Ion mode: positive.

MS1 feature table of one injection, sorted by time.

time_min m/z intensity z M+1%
16.95 760.765 2.8e1 - -
16.95 427.289 2.3e1 - -
16.95 147.929 1.4e1 - -
16.95 635.621 6.8e1 - -
16.95 659.616 5.5e1 - -
16.95 628.580 5.5e1 - -
16.95 496.475 4.7e1 - -
16.95 519.466 3.9e1 - -
16.95 693.679 3.9e1 - -
16.95 146.979 3.2e1 - -
16.95 544.481 3.1e1 - -
16.95 429.306 2.5e1 - -
16.95 149.934 2.1e1 - -
16.96 674.648 6.9e1 - -
16.96 642.595 5.7e1 - -
16.96 414.279 3.7e1 - -
16.96 716.703 3.6e1 - -
16.96 701.667 2.6e1 - -
16.97 526.519 6.7e1 - -
16.97 551.536 5.8e1 - -
16.97 704.702 5.3e1 - -
16.97 506.464 3.9e1 - -
16.97 469.918 3.2e1 - -
16.97 401.932 3.1e1 - -
16.97 466.418 2.3e1 - -
16.97 454.427 1.8e1 - -
16.99 584.500 2.8e1 - -
16.99 492.461 2.1e1 - -
16.99 401.293 1.6e1 - -
17.00 322.321 6.6e1 - -
17.00 698.657 6.1e1 - -
17.00 684.627 4.3e1 - -
17.00 494.465 3.8e1 - -
17.00 627.548 3.3e1 - -
17.00 284.184 3.2e1 - -
17.00 733.716 1.9e1 - -
17.01 407.322 2.9e1 - -
17.01 663.461 2.4e1 - -
17.01 502.429 1.6e1 - -
17.01 697.654 5.5e1 - -
17.01 514.532 3.0e1 - -
17.01 146.984 2.6e1 - -
17.01 870.781 2.1e1 - -
17.02 391.288 3.0e1 - -
17.02 597.491 2.6e1 - -
17.02 721.735 2.0e1 - -
17.03 600.538 5.4e1 - -
17.03 509.473 3.4e1 - -
17.03 906.807 1.8e1 - -
17.04 571.485 3.6e1 - -
17.04 625.530 2.5e1 - -
17.05 642.586 7.2e1 - -
17.05 686.650 7.1e1 - -
17.05 645.591 6.7e1 - -
17.05 628.570 6.5e1 - -
17.05 533.485 4.4e1 - -
17.05 341.266 2.5e1 - -
17.05 357.258 1.9e1 - -
17.05 694.490 1.4e1 - -
17.06 651.643 7.1e1 - -
17.06 535.493 5.2e1 - -
17.06 666.821 2.4e1 - -
17.06 397.311 2.1e1 - -
17.06 740.704 2.0e1 - -
17.06 583.468 1.9e1 - -
17.06 764.793 1.3e1 - -
17.06 625.622 5.0e1 - -
17.06 689.657 4.0e1 - -
17.06 746.731 3.9e1 - -
17.06 685.632 2.9e1 - -
17.06 802.798 2.7e1 - -
17.06 304.979 2.1e1 - -
17.06 436.387 1.9e1 - -
17.06 197.970 1.6e1 - -
17.07 702.680 6.7e1 - -
17.07 551.530 5.7e1 - -
17.07 721.583 4.5e1 - -
17.07 542.559 4.4e1 - -
17.07 545.470 4.0e1 - -
17.07 655.595 3.7e1 - -
17.07 146.981 3.6e1 - -
17.07 186.143 2.8e1 - -
17.07 493.457 2.8e1 - -
17.07 774.772 1.9e1 - -
17.07 170.098 1.6e1 - -
17.08 537.515 5.9e1 - -
17.08 532.488 5.5e1 - -
17.08 326.881 3.2e1 - -
17.08 776.765 1.9e1 - -
17.08 1006.738 1.7e1 - -
17.08 476.421 1.6e1 - -
17.09 553.540 6.7e1 - -
17.09 734.772 6.1e1 - -
17.09 716.699 5.6e1 1 68
17.09 556.569 5.1e1 - -
17.09 506.463 5.0e1 - -
17.09 802.783 3.8e1 - -
17.09 462.396 1.7e1 - -
17.10 615.560 5.9e1 - -
17.10 675.659 5.3e1 - -
17.10 470.468 3.5e1 - -
17.10 870.760 2.8e1 - -
17.10 809.861 2.4e1 - -
17.10 450.403 2.1e1 - -
17.11 586.525 6.9e1 - -
17.11 670.624 6.7e1 - -
17.11 523.495 6.0e1 - -
17.11 561.505 6.0e1 - -
17.11 542.544 4.9e1 - -
17.11 368.383 4.8e1 - -
17.11 530.835 2.9e1 - -
17.11 504.450 2.9e1 - -
17.11 488.393 2.8e1 - -
17.12 551.537 6.6e1 - -
17.12 611.620 6.1e1 - -
17.12 601.545 5.5e1 - -
17.12 406.327 5.1e1 - -
17.12 691.677 4.7e1 - -
17.12 724.660 4.2e1 - -
17.12 735.746 2.5e1 - -
17.12 476.410 1.7e1 - -
17.12 712.663 4.7e1 - -
17.12 559.493 4.0e1 - -
17.12 500.515 2.3e1 - -
17.13 677.673 6.5e1 - -
17.13 728.709 5.7e1 - -
17.13 627.552 5.6e1 - -
17.13 730.698 5.3e1 - -
17.13 770.836 4.6e1 - -
17.13 613.538 4.1e1 - -
17.13 530.460 3.9e1 - -
17.13 584.493 3.9e1 - -
17.13 495.468 2.7e1 - -
17.13 527.430 2.6e1 - -
17.13 408.357 1.9e1 - -
17.14 563.529 7.2e1 - -
17.14 645.601 6.8e1 - -
17.14 469.921 4.7e1 - -
17.14 744.720 4.5e1 - -
17.14 544.482 4.5e1 - -
17.14 696.621 3.9e1 - -
17.14 701.675 3.7e1 - -
17.14 529.442 3.3e1 - -
17.14 766.738 2.7e1 - -
17.14 436.372 2.6e1 - -
17.14 326.873 2.3e1 - -
17.14 182.191 1.3e1 - -
17.15 589.542 6.8e1 - -
17.15 704.690 6.4e1 - -
17.15 659.623 6.4e1 - -
17.15 496.477 6.4e1 - -
17.15 612.543 6.2e1 - -
17.15 584.600 5.2e1 - -
17.15 702.855 5.2e1 - -
17.15 571.476 4.3e1 - -
17.15 129.987 4.0e1 - -
17.15 492.454 3.6e1 - -
17.15 543.458 3.4e1 - -
17.15 838.812 3.1e1 - -
17.15 513.505 2.6e1 - -
17.15 454.429 2.5e1 - -
17.15 452.408 2.4e1 - -
17.15 102.128 1.9e1 - -
17.15 739.663 1.9e1 - -
17.15 798.758 1.8e1 - -
17.16 642.592 7.0e1 - -
17.16 686.659 6.8e1 - -
17.16 583.590 5.6e1 - -
17.16 549.511 5.1e1 - -
17.16 668.602 5.1e1 - -
17.16 714.687 4.9e1 - -
17.16 697.634 3.7e1 - -
17.16 471.332 2.8e1 - -
17.16 499.509 2.5e1 - -
17.16 750.774 2.3e1 - -
17.16 555.453 1.9e1 - -
17.16 294.931 1.6e1 - -
17.17 614.551 6.9e1 - -
17.17 673.637 6.0e1 - -
17.17 494.464 4.4e1 - -
17.17 748.740 2.8e1 - -
17.17 481.449 2.2e1 - -
17.17 464.415 2.1e1 - -
17.17 702.668 6.6e1 - -
17.17 661.637 5.9e1 - -
17.17 643.588 5.6e1 - -
17.17 721.563 4.4e1 - -
17.17 521.466 3.7e1 - -
17.17 517.438 3.2e1 - -
17.17 666.831 2.3e1 - -
17.17 557.588 1.9e1 - -
17.17 877.857 1.6e1 - -
17.18 539.533 6.1e1 - -
17.18 706.707 5.8e1 - -
17.18 601.536 5.7e1 - -
17.18 599.529 5.0e1 - -
17.18 732.728 4.6e1 - -
17.18 509.478 3.5e1 - -
17.18 147.931 1.7e1 - -
17.19 686.645 7.1e1 - -
17.19 731.497 5.9e1 - -
17.19 665.660 5.0e1 - -
17.19 518.459 3.7e1 - -
17.19 740.710 3.1e1 - -
17.19 407.324 1.8e1 - -
17.19 457.348 1.7e1 - -
17.20 512.514 6.5e1 - -
17.20 777.527 5.7e1 1 71
17.20 680.705 5.5e1 - -
17.20 691.683 4.2e1 - -
17.21 747.526 7.1e1 - -
17.21 615.548 6.4e1 - -
17.21 589.529 6.2e1 - -
17.21 572.513 6.0e1 - -
17.21 748.519 5.1e1 - -
17.21 492.448 4.5e1 - -
17.21 802.780 3.8e1 - -
17.21 507.458 2.7e1 - -
17.22 575.525 6.5e1 - -
17.22 675.649 5.6e1 - -
17.22 724.667 4.1e1 - -
17.22 529.431 2.9e1 - -
17.22 741.886 2.9e1 - -
17.23 551.521 7.2e1 - -
17.23 665.672 6.7e1 - -
17.23 586.535 6.2e1 - -
17.23 766.544 5.4e1 - -
17.23 570.590 5.3e1 - -
17.23 146.983 4.8e1 - -
17.23 401.932 3.9e1 - -
17.23 528.543 3.7e1 - -
17.23 1083.768 3.5e1 - -
17.23 326.878 3.3e1 - -
17.23 711.628 2.9e1 - -
17.23 436.389 1.8e1 - -
17.23 668.622 6.1e1 - -
17.23 547.497 4.5e1 - -
17.23 715.676 3.5e1 - -
17.23 478.439 2.8e1 - -
17.23 136.019 1.8e1 - -
17.24 520.484 6.9e1 - -
17.24 525.515 5.2e1 - -
17.24 533.480 4.9e1 - -
17.24 708.713 4.6e1 - -
17.24 760.758 3.4e1 - -
17.24 605.903 3.2e1 - -
17.24 673.881 2.9e1 - -
17.24 471.333 1.9e1 - -
17.25 634.877 6.6e1 - -
17.25 700.663 6.4e1 1 70
17.25 496.480 5.6e1 - -
17.25 511.497 4.1e1 - -
17.25 480.438 3.1e1 - -
17.25 499.500 3.0e1 - -
17.25 773.783 2.2e1 - -
17.25 313.235 2.0e1 - -
17.26 586.523 6.7e1 - -
17.26 677.662 5.2e1 - -
17.26 558.491 4.9e1 - -
17.26 494.473 4.3e1 - -
17.26 147.934 1.9e1 - -
17.27 704.692 6.9e1 - -
17.27 702.865 6.3e1 - -
17.27 597.607 6.0e1 - -
17.27 694.697 5.7e1 - -
17.27 613.550 5.5e1 - -
17.27 401.939 4.5e1 - -
17.27 712.664 4.5e1 - -
17.27 685.640 4.1e1 - -
17.27 537.922 3.1e1 - -
17.27 505.441 2.8e1 - -
17.27 697.645 2.6e1 - -
17.27 556.460 2.2e1 - -
17.27 527.424 1.8e1 - -
17.27 294.938 1.5e1 - -
17.28 587.524 5.9e1 - -
17.28 706.714 5.5e1 - -
17.28 584.609 3.9e1 - -
17.28 748.737 3.7e1 - -
17.28 575.409 3.7e1 - -
17.28 504.445 3.3e1 - -
17.28 197.975 2.1e1 - -
17.28 539.526 6.4e1 - -
17.28 601.529 6.3e1 - -
17.28 406.333 5.5e1 - -
17.28 537.517 5.5e1 - -
17.28 598.621 5.0e1 - -
17.28 612.541 4.6e1 - -
17.28 707.686 4.1e1 - -
17.28 698.222 3.3e1 1 61
17.28 468.452 2.6e1 - -
17.28 102.087 2.6e1 - -
17.28 385.293 2.0e1 - -
17.28 462.849 1.8e1 - -
17.28 102.126 1.7e1 - -
17.29 686.657 5.9e1 - -
17.29 508.485 5.8e1 - -
17.29 718.718 5.8e1 - -
17.29 710.658 5.4e1 - -
17.29 570.480 4.5e1 - -
17.29 708.722 3.9e1 - -
17.29 599.515 3.8e1 - -
17.29 500.514 3.3e1 - -
17.29 870.783 3.3e1 - -
17.29 711.650 2.8e1 - -
17.29 391.282 1.7e1 - -
17.29 661.505 1.6e1 - -
17.29 569.845 1.6e1 - -
17.30 600.535 6.9e1 - -
17.30 691.672 4.9e1 - -
17.30 530.468 4.3e1 - -
17.30 541.553 4.3e1 - -
17.30 537.907 3.3e1 - -
17.30 756.724 2.9e1 - -
17.30 502.437 2.8e1 - -
17.30 495.462 2.6e1 - -
17.30 752.678 2.6e1 - -
17.30 357.254 2.4e1 - -
17.30 1074.757 2.1e1 - -
17.30 473.354 1.9e1 - -
17.31 734.754 6.6e1 - -
17.31 706.698 6.2e1 - -
17.31 521.480 5.6e1 - -
17.31 721.584 5.0e1 - -
17.31 571.483 4.9e1 - -
17.31 746.731 4.1e1 - -
17.31 326.874 3.8e1 - -
17.31 393.298 3.3e1 - -
17.31 841.804 2.2e1 - -
17.31 476.419 2.0e1 - -
17.32 570.584 6.3e1 - -
17.32 671.613 5.4e1 - -
17.32 519.453 4.2e1 - -
17.32 545.467 4.1e1 - -
17.32 484.481 3.8e1 - -
17.32 470.467 2.9e1 - -
17.32 427.309 2.1e1 - -
17.33 647.612 6.8e1 - -
17.33 572.510 6.3e1 - -
17.33 542.560 3.8e1 - -
17.33 149.933 2.0e1 - -
17.33 491.445 1.6e1 - -
17.33 871.761 1.3e1 - -
17.34 494.469 5.1e1 - -
17.34 718.709 4.9e1 - -
17.34 355.278 4.8e1 - -
17.34 626.551 4.2e1 - -
17.34 746.739 3.3e1 - -
17.34 400.320 2.7e1 - -
17.34 103.954 2.7e1 - -
17.34 504.457 2.6e1 - -
17.34 513.524 2.4e1 - -
17.34 440.415 2.1e1 - -
17.34 555.458 2.0e1 - -
17.34 483.478 2.0e1 - -
17.34 771.854 1.6e1 - -
17.35 532.479 5.9e1 - -
17.35 640.578 5.8e1 - -
17.35 750.729 3.4e1 - -
17.35 877.847 2.5e1 - -
17.35 745.708 2.5e1 - -
17.36 700.650 5.8e1 - -
17.36 583.590 4.9e1 - -
17.36 509.482 3.7e1 - -
17.36 743.717 3.0e1 - -
17.36 486.487 2.8e1 - -
17.36 743.484 2.7e1 - -
17.36 751.504 2.0e1 - -
17.37 535.496 5.1e1 - -
17.37 730.709 4.3e1 - -
17.37 726.670 4.1e1 - -
17.37 385.296 2.6e1 - -
17.37 102.088 2.0e1 - -
17.38 673.625 6.4e1 - -
17.38 675.638 5.6e1 - -
17.38 597.616 4.9e1 - -
17.38 625.536 2.8e1 - -
17.38 583.473 2.7e1 - -
17.38 147.930 2.1e1 - -
17.38 442.432 1.4e1 - -
17.39 546.496 6.9e1 - -
17.39 657.605 5.9e1 - -
17.39 537.506 5.9e1 - -
17.39 561.509 5.6e1 - -
17.39 528.542 5.5e1 - -
17.39 401.936 4.1e1 - -
17.39 742.715 4.1e1 - -
17.39 664.470 2.5e1 - -
17.39 313.238 2.4e1 - -
17.39 542.464 2.4e1 - -
17.39 457.334 2.3e1 - -
17.39 452.409 2.2e1 - -
17.39 629.566 6.8e1 - -
17.39 732.712 6.1e1 - -
17.39 413.270 6.0e1 - -
17.39 689.655 5.3e1 - -
17.39 627.556 4.5e1 - -
17.39 728.699 3.9e1 - -
17.39 530.834 3.2e1 - -
17.39 1110.791 2.2e1 - -
